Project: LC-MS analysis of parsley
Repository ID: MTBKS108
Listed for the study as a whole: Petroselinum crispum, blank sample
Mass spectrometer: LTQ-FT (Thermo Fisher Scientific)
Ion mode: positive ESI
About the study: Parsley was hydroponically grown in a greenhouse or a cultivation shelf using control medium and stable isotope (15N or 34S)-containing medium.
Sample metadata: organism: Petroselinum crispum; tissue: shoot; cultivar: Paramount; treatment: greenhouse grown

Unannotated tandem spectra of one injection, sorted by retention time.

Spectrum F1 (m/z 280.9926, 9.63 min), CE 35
HIGH: m/z 236.8807, 240.0455, 252.9471, 265.0049
MID: m/z 164.9531, 165.9842, 234.9325, 269.1000, 271.9739
LOW: m/z 128.1311, 143.0668, 147.0859, 150.8246, 154.9261, 160.9423, 192.9372, 207.1898, 223.9330, 228.9009, 239.0829, 245.1675, 251.9946, 254.2246, 257.0743, 257.7907, 259.7778, 275.7765, 278.1838

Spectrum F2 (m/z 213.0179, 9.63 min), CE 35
HIGH: m/z 167.0551, 183.0408, 194.9367
MID: m/z 168.9792, 169.8774, 171.9921, 184.8795, 192.0710, 201.0001
LOW: m/z 98.9261, 104.8951, 115.1412, 129.1366, 141.1140, 142.9800, 145.1908, 149.0382, 153.0376, 154.1833, 154.9814, 156.1248, 165.0930, 171.0090, 197.1746

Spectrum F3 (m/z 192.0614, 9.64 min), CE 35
HIGH: m/z 119.0251, 150.9789, 156.1220
MID: m/z 107.0378, 146.0163, 148.0164, 149.9494, 163.1639, 171.1028, 174.0034, 180.0956, 185.8649, 186.8414
LOW: m/z 106.1187, 132.9969, 134.9746, 136.0805, 146.8957, 162.0602, 169.0096, 176.1281, 177.1669

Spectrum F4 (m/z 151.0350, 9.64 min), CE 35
HIGH: m/z 109.9152
LOW: m/z 127.8887

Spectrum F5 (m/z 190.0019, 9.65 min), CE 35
HIGH: m/z 129.9357, 156.8199
MID: m/z 89.0497, 121.0200, 131.0485, 133.0146, 142.9539, 144.0458, 146.0019, 161.0238, 162.1522, 167.1716, 172.0376
LOW: m/z 102.0214, 116.0274, 116.9968, 118.9662, 128.9898, 134.0215, 147.1190, 159.0437, 160.1074, 170.9120, 180.0973, 180.9965

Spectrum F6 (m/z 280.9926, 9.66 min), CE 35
HIGH: m/z 165.1182, 253.0003, 265.1641
MID: m/z 225.1739, 235.1058, 237.0975, 239.8899, 263.1183, 270.9214
LOW: m/z 140.1233, 150.9220, 152.8856, 166.9278, 186.1079, 193.1614, 196.0215, 208.8456, 211.0072, 217.1949, 222.2817, 224.2375, 234.1586, 249.1299, 253.9925, 259.0966, 261.9633, 273.2348, 276.2344

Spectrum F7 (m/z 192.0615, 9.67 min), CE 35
HIGH: m/z 151.0344, 156.1456, 164.1198, 171.0125, 183.0399
MID: m/z 118.9453, 133.1113, 134.1711, 148.0128
LOW: m/z 95.0221, 119.9516, 122.0409, 136.0398, 173.1314, 180.0123

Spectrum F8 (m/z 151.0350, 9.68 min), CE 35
HIGH: m/z 109.8914
LOW: m/z 127.8786

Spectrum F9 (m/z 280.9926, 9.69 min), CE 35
HIGH: m/z 128.0392, 165.0666, 235.0320, 239.9022, 252.9786, 263.2926, 265.0393
MID: m/z 141.0252, 158.0426, 207.1567, 221.0265, 223.8544, 233.2395, 238.1876, 239.0168, 249.2442, 256.8082, 258.1774, 271.1548
LOW: m/z 152.9972, 179.1398, 193.0981, 197.0548, 217.0526, 233.8473, 250.8945, 255.0646, 266.9636

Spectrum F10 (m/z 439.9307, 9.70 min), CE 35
HIGH: m/z 324.8242, 325.9902
MID: m/z 309.8122, 393.0360, 394.0875, 398.9017, 411.0550, 411.8707
LOW: m/z 214.8920, 221.1011, 239.8022, 285.0180, 323.3203, 326.9768, 328.8090, 342.9751, 345.4221, 362.2953, 363.4411, 386.4006, 395.1346, 397.0483, 419.3158, 422.1326

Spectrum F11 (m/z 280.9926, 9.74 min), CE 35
HIGH: m/z 242.0229
MID: m/z 237.1011
LOW: m/z 180.0553, 254.9822, 265.0941

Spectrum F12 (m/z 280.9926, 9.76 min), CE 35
HIGH: m/z 242.0117
LOW: m/z 237.0805, 254.9509, 259.7946, 265.1874

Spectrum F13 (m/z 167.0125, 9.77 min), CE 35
HIGH: m/z 125.9538

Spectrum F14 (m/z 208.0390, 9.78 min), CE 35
HIGH: m/z 167.0400
MID: m/z 184.9702, 187.0408, 196.0179
LOW: m/z 132.8240, 148.9430, 151.1490, 162.0382, 163.9583, 178.0649, 179.0978, 179.8847, 182.1141, 190.0895, 194.2211

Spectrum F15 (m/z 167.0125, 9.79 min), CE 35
HIGH: m/z 125.8318

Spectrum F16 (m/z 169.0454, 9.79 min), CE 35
HIGH: m/z 127.8795
LOW: m/z 145.9424

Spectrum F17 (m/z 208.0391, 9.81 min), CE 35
HIGH: m/z 167.0491
MID: m/z 185.0708, 187.1185, 190.0292
LOW: m/z 90.0211, 109.0380, 133.1345, 162.0802, 198.2093

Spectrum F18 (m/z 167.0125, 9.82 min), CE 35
HIGH: m/z 125.8990

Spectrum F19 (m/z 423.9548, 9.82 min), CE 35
HIGH: m/z 382.9595
LOW: m/z 309.9178, 311.0700, 377.1404, 378.0469

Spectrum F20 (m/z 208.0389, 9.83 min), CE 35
HIGH: m/z 166.9536
MID: m/z 184.9323
LOW: m/z 133.0915, 147.9468, 150.9726, 152.0005, 162.0107, 164.0984, 180.0341, 190.1791

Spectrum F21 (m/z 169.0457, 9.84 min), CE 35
HIGH: m/z 127.8715
LOW: m/z 145.8841

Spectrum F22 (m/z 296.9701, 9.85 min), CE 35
HIGH: m/z 182.8975
MID: m/z 200.7820
LOW: m/z 251.0687

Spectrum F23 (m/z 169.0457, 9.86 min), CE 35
HIGH: m/z 127.8474
LOW: m/z 145.8426

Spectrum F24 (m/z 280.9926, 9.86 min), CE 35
HIGH: m/z 242.0448
MID: m/z 259.7854
LOW: m/z 180.0987, 236.9917, 265.1396

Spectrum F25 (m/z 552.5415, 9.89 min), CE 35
HIGH: m/z 506.9497
MID: m/z 524.9373
LOW: m/z 438.0123, 439.0335, 506.2636, 524.3336, 528.7982

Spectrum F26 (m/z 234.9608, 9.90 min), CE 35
HIGH: m/z 217.1245
MID: m/z 179.1522, 189.0412
LOW: m/z 122.0455, 146.0925, 163.0954, 198.1487

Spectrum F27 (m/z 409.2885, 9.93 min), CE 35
HIGH: m/z 295.0969
MID: m/z 296.3125, 363.0876, 365.0986, 381.9651
LOW: m/z 204.0371, 253.8661, 258.0875, 273.9580, 312.7875, 318.9195, 334.9344, 351.2596, 372.0179, 380.7007, 383.9871, 388.1752

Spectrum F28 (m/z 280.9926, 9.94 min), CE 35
HIGH: m/z 241.9675
MID: m/z 259.7376
LOW: m/z 180.1505, 237.1586, 265.2946

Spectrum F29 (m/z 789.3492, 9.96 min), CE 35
HIGH: m/z 673.7716, 674.6919, 742.7226
MID: m/z 672.7781, 675.8568
LOW: m/z 558.8389, 656.0242, 671.7254, 743.8406, 765.9001

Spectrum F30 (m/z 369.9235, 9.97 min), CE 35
HIGH: m/z 254.9022, 255.9273
MID: m/z 240.0863, 241.0272, 257.0062, 272.9537, 273.9967, 295.9410, 296.9153, 325.9604
LOW: m/z 239.2579, 258.1372, 259.0197, 274.9595, 295.2681, 313.8556, 323.2397, 326.8784, 341.2849, 342.0128

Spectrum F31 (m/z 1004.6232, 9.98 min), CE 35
HIGH: m/z 556.8274, 848.7189, 890.9774, 915.7625, 930.8518
MID: m/z 428.1490, 901.0179

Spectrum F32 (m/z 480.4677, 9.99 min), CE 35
HIGH: m/z 258.0436, 350.9753, 366.8922, 434.2822, 459.4569
MID: m/z 199.0319, 335.0146, 349.0121, 350.0455, 365.9823, 384.0977, 405.7878, 406.8159, 443.2264, 451.3645, 452.2795, 452.9180, 461.7435, 474.7002, 476.0155
LOW: m/z 274.0077, 312.8271, 365.1618, 431.6812, 432.9771, 435.1493, 443.9622, 461.0045

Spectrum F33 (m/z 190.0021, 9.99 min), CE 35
HIGH: m/z 129.8505, 132.9774, 156.9409, 162.0357, 172.0407
MID: m/z 84.9316, 101.0833, 131.0827, 143.0098, 144.0448, 146.0988, 149.0572, 159.9722, 167.0910, 173.1896, 175.8803
LOW: m/z 101.9643, 115.9885, 123.1364, 159.1275, 180.9724

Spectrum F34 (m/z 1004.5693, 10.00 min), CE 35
HIGH: m/z 604.5934, 674.7367, 874.7600
MID: m/z 960.4592

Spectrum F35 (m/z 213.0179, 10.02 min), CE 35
HIGH: m/z 167.0673, 168.9969, 183.1357, 194.8562
MID: m/z 98.8792, 148.8743, 154.9264, 169.9108, 171.1138, 172.0713, 185.0009, 191.8832
LOW: m/z 115.0222, 125.0756, 127.9809, 128.9179, 141.0719, 157.0576, 186.0271, 187.0330, 190.7842, 197.1142, 200.9133, 202.9783, 204.7869

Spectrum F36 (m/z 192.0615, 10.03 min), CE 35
HIGH: m/z 170.8765
MID: m/z 150.9315, 177.8972, 179.8607
LOW: m/z 95.0238, 133.0706, 145.8873, 147.0563, 148.1705, 149.8197, 164.0603, 168.0178, 172.8394, 177.1343, 182.8818

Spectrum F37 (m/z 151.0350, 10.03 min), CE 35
HIGH: m/z 109.8945

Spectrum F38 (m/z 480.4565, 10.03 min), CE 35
HIGH: m/z 348.9011, 349.8649, 351.0261, 367.1381, 405.8810, 434.2521, 452.8782, 459.1024, 468.1239
MID: m/z 214.9986, 216.9786, 257.8004, 274.0346, 328.9039, 345.9442, 365.7957, 368.1717, 418.9611, 434.9429, 437.2293, 439.0720, 451.9729, 459.8733, 461.0289, 462.8586
LOW: m/z 285.3158, 465.7668, 467.2336

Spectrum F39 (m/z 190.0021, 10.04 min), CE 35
HIGH: m/z 129.8450, 133.0404, 149.0114, 160.1819, 168.1879, 169.1718, 171.9723
MID: m/z 119.1054, 130.9582, 144.0058, 145.0459, 146.0019, 157.0175, 177.8397
LOW: m/z 126.0750, 127.9340, 141.9196, 142.9143, 146.9455, 148.0721, 170.9877, 177.0105, 181.0045

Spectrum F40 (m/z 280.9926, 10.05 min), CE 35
HIGH: m/z 235.1472, 236.8805, 239.8883, 265.0737
MID: m/z 192.9670, 206.9590, 211.1844, 223.2166, 234.2334, 253.1396, 253.9441, 255.0696, 263.2559
LOW: m/z 128.1367, 128.9013, 131.0636, 136.9393, 149.0562, 165.0122, 166.9186, 194.2005, 217.1281, 224.1188, 245.0645, 249.0417, 252.1839, 270.7780, 278.1773

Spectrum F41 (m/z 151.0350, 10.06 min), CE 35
HIGH: m/z 109.8921
LOW: m/z 127.9264

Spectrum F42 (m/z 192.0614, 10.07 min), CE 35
HIGH: m/z 151.0205, 179.8161
MID: m/z 118.9287, 146.1497, 149.9755, 156.0590, 171.1078, 173.1612, 173.8757
LOW: m/z 106.9355, 132.9065, 134.8212, 149.0493, 154.0242, 164.0200, 169.0365, 189.1241

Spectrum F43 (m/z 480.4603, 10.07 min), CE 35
HIGH: m/z 257.8246, 350.8097, 406.9623, 433.8674, 459.3950
MID: m/z 329.1221, 329.8899, 331.0197, 333.0445, 335.1424, 348.4320, 349.0995, 349.9305, 365.3546, 366.3938, 367.1020, 402.9074, 418.9612, 421.0560, 424.9431, 435.3405, 438.8361, 442.9147, 451.1169, 462.2005, 463.4660, 468.5539, 469.4706

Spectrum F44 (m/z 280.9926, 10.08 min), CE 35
HIGH: m/z 166.0684, 235.0565, 236.8369, 238.9174, 239.7704, 252.9486, 265.1372
MID: m/z 128.1154, 165.0117, 177.2044, 193.1343, 223.9938, 249.1351, 262.1887, 263.2120, 270.7529
LOW: m/z 87.1150, 126.8641, 152.9870, 189.2379, 191.2031, 195.2195, 208.0958, 219.1180, 245.2179, 248.1517, 260.2375, 267.0734

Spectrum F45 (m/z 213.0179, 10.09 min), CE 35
HIGH: m/z 167.0487, 171.9252, 183.0210, 195.0505
MID: m/z 127.0776, 168.7922, 169.9744, 184.0211, 185.0488, 191.8360, 201.0394
LOW: m/z 86.8844, 98.9712, 124.9116, 126.1077, 148.0805, 155.0968, 173.1159, 177.1529, 181.0104

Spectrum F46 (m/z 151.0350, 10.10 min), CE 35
HIGH: m/z 109.8513

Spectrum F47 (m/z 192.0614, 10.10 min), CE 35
HIGH: m/z 145.9425, 150.9836, 171.0053, 174.1085, 179.7936
MID: m/z 118.9674, 135.1668, 144.0358, 148.1289, 149.0882, 150.0503, 163.0372, 173.0751
LOW: m/z 108.9133, 110.9625, 119.8792, 123.9830, 132.8640, 136.0076, 154.9946, 155.9778, 162.1598, 166.9326, 167.8267, 169.0846, 175.0566

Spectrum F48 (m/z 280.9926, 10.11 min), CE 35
HIGH: m/z 165.0505, 235.0490, 239.2938, 253.0360, 265.0846
MID: m/z 128.0464, 193.0630, 223.9634, 225.2788, 237.2092, 237.8925, 240.0608, 263.0887, 266.0709, 267.0146, 271.1312
LOW: m/z 124.0502, 149.0757, 152.9969, 175.1341, 182.1997, 182.9037, 194.0179, 223.0006, 240.8893, 260.9465, 268.7850, 277.0615

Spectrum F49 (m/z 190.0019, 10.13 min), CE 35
HIGH: m/z 129.9958, 143.9761, 168.9256, 172.1015, 177.8970
MID: m/z 118.9612, 129.0626, 131.0367, 133.1348, 143.0598, 146.9647, 160.1911, 160.9866, 161.8264
LOW: m/z 84.9276, 94.9899, 100.0889, 101.0501, 105.9616, 127.9132, 134.1105, 156.0525

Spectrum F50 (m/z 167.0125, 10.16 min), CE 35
HIGH: m/z 125.8298

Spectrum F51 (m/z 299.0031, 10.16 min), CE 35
HIGH: m/z 239.1146, 257.9077
MID: m/z 240.1800
LOW: m/z 184.9197, 252.2892, 253.1514, 254.9426
